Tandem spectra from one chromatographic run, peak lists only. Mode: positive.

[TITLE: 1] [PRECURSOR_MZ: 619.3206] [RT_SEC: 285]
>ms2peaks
[370.368,1000]
[368.352,74]

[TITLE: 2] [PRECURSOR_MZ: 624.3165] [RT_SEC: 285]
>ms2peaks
[624.319,1000]
[568.255,129]
[567.258,51]
[512.195,175]
[511.192,108]
[510.184,28]
[456.132,35]
[455.132,33]
[454.137,13]
[436.160,11]
[435.163,9]
[434.147,7]
[369.352,22]
[338.184,15]
[337.184,25]
[336.179,19]
[335.174,11]
[281.120,17]
[280.120,21]
[279.116,10]
[273.214,15]
[272.209,21]
[271.206,10]
[242.068,7]
[225.060,13]
[224.056,20]
[223.052,15]

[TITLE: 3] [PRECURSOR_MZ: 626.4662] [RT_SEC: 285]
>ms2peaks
[626.468,401]
[609.429,56]
[573.421,140]
[566.250,90]
[510.181,58]
[475.413,50]
[457.412,71]
[433.403,1000]
[369.356,272]

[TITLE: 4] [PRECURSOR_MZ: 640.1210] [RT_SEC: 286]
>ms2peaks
[623.315,1000]
[622.314,172]
[567.254,288]
[566.251,112]
[511.191,276]
[510.189,212]
[509.184,45]
[455.129,73]
[454.126,69]
[336.181,54]
[280.118,43]
[223.052,41]

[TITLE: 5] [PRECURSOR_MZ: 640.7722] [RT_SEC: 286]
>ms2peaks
[624.324,59]
[623.315,1000]
[622.314,46]
[567.254,320]
[566.251,84]
[511.192,344]
[510.190,194]
[455.130,82]
[454.126,68]
[336.181,50]
[280.118,43]
[223.052,42]

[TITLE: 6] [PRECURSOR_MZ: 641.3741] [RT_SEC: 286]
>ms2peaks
[624.319,1000]
[623.315,52]
[568.258,161]
[567.253,62]
[512.194,172]
[511.190,122]

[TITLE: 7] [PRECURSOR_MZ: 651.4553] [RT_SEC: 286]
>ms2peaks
[651.459,1000]
[633.468,77]
[624.312,178]
[622.308,51]
[607.456,50]
[568.257,182]
[512.186,351]
[511.186,161]
[455.145,43]
[435.159,85]
[383.333,190]
[369.350,578]
[305.051,53]
[287.278,69]
[283.117,120]
[282.262,69]
[281.127,68]
[257.229,98]
[216.137,45]
[175.155,27]

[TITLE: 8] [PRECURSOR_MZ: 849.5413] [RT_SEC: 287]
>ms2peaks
[831.572,1000]
[646.306,61]
[534.183,44]
[219.174,102]
[184.074,210]

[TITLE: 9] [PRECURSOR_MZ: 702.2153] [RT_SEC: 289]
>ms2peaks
[702.211,1000]
[667.176,123]
[644.293,151]
[643.287,53]
[519.137,32]
[445.119,380]
[429.088,375]
[371.101,593]
[359.028,43]
[355.070,559]
[341.018,224]
[315.093,29]
[299.060,32]
[297.082,92]
[285.009,26]
[281.050,139]
[266.999,79]
[223.063,125]

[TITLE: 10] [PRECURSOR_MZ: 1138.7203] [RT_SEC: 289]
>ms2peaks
[1138.721,183]
[638.336,548]
[621.309,1000]
[565.247,59]

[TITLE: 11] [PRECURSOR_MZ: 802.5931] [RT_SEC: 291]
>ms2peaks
[802.592,326]
[784.583,1000]
[369.352,52]
[184.073,174]

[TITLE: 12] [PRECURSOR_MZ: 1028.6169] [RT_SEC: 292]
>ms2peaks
[1028.608,151]
[638.335,372]
[621.309,1000]
[565.247,82]
[509.184,46]

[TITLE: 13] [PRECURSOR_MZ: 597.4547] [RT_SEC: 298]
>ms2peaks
[580.446,92]
[383.333,150]
[369.356,1000]
[121.106,42]

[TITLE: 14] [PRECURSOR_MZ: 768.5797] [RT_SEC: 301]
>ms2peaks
[751.543,206]
[750.574,56]
[750.542,75]
[733.533,618]
[733.501,107]
[715.516,202]
[697.523,230]
[609.408,65]
[385.350,84]
[384.334,85]
[383.330,1000]
[369.354,359]
[367.335,254]
[365.328,59]
[365.193,106]

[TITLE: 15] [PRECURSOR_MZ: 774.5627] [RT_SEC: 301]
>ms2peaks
[774.558,1000]
[772.033,6]
[757.520,7]
[756.550,101]
[712.534,7]
[184.073,122]

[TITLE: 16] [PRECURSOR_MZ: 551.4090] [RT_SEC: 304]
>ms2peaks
[551.407,452]
[383.330,1000]

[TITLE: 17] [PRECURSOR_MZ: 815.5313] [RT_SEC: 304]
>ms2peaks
[815.541,1000]
[798.503,479]
[797.578,571]
[770.517,45]
[686.379,91]
[658.374,43]
[580.338,160]
[413.264,102]
[362.169,65]
[353.229,46]
[219.174,879]
[184.072,116]

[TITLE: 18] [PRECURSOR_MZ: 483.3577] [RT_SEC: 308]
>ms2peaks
[483.363,1000]
[466.386,17]
[425.337,16]
[406.377,47]
[367.335,44]
[284.180,50]
[283.178,76]
[270.280,187]
[214.992,45]
[133.087,40]
[89.060,29]
[59.063,180]

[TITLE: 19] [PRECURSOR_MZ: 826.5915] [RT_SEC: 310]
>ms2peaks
[826.592,569]
[808.584,1000]
[184.073,190]

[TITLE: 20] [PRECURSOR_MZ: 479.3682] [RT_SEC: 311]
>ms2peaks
[479.373,1000]
[477.842,12]
[463.070,16]
[461.366,12]
[402.243,15]
[367.284,262]
[89.121,24]
[89.115,24]
[88.114,208]

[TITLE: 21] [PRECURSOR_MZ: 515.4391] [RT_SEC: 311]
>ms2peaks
[515.441,1000]
[480.385,57]
[455.356,83]
[437.334,54]
[383.374,51]
[367.340,25]
[171.155,51]
[171.147,25]
[59.066,350]

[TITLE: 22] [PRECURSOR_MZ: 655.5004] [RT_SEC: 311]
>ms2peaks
[638.468,50]
[638.309,1000]
[637.286,302]
[599.234,391]
[597.473,146]
[595.304,97]
[582.246,625]
[582.223,144]
[581.240,288]
[526.189,183]
[509.186,90]
[449.136,85]
[393.095,336]
[383.341,195]
[370.353,173]
[369.353,460]
[269.108,98]
[265.250,130]
[59.066,138]

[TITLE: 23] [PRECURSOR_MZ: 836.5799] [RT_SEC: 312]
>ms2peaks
[824.575,61]
[818.587,1000]
[184.074,266]

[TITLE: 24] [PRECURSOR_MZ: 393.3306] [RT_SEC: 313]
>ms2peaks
[393.326,480]
[375.367,77]
[358.268,43]
[281.171,48]
[280.166,76]
[268.176,75]
[267.179,56]
[261.157,74]
[185.072,62]
[184.071,103]
[169.039,171]
[168.036,123]
[167.045,51]
[167.032,84]
[151.028,484]
[150.027,600]
[149.023,1000]
[121.101,56]
[57.075,66]

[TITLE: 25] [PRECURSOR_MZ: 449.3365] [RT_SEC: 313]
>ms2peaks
[449.333,1000]
[431.386,34]
[419.242,72]
[59.063,838]

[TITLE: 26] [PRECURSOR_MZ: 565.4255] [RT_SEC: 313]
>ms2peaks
[383.331,1000]
[369.355,84]
[223.057,40]

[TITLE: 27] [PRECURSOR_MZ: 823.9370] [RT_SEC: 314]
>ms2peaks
[809.578,95]
[808.592,59]
[808.569,44]
[807.151,59]
[806.574,1000]
[806.533,308]
[805.569,325]
[805.537,102]
[805.492,58]
[803.586,88]
[800.584,58]
[792.995,58]
[788.589,188]
[785.577,202]
[784.606,43]
[784.576,108]
[765.503,679]
[764.488,611]
[763.511,85]
[763.475,64]
[750.440,106]
[641.519,386]
[640.500,466]
[623.503,51]
[369.362,49]
[184.073,899]

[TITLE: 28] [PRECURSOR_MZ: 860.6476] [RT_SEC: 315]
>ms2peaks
[802.592,788]
[784.584,1000]
[600.506,83]
[184.073,130]

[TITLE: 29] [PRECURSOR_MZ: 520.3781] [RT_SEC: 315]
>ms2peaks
[520.382,229]
[503.416,45]
[369.349,1000]
[368.335,43]
[257.231,48]
[215.180,46]
[161.132,62]
[152.038,204]
[121.103,49]
[108.048,43]

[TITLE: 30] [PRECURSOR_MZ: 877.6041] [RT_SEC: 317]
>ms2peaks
[860.535,210]
[859.605,141]
[600.506,1000]
[599.505,163]

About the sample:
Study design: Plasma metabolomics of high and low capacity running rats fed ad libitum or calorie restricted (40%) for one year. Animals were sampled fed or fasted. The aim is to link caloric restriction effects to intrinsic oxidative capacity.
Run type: pooled QC
Method: reversed phase LC-QTOF
Dataset: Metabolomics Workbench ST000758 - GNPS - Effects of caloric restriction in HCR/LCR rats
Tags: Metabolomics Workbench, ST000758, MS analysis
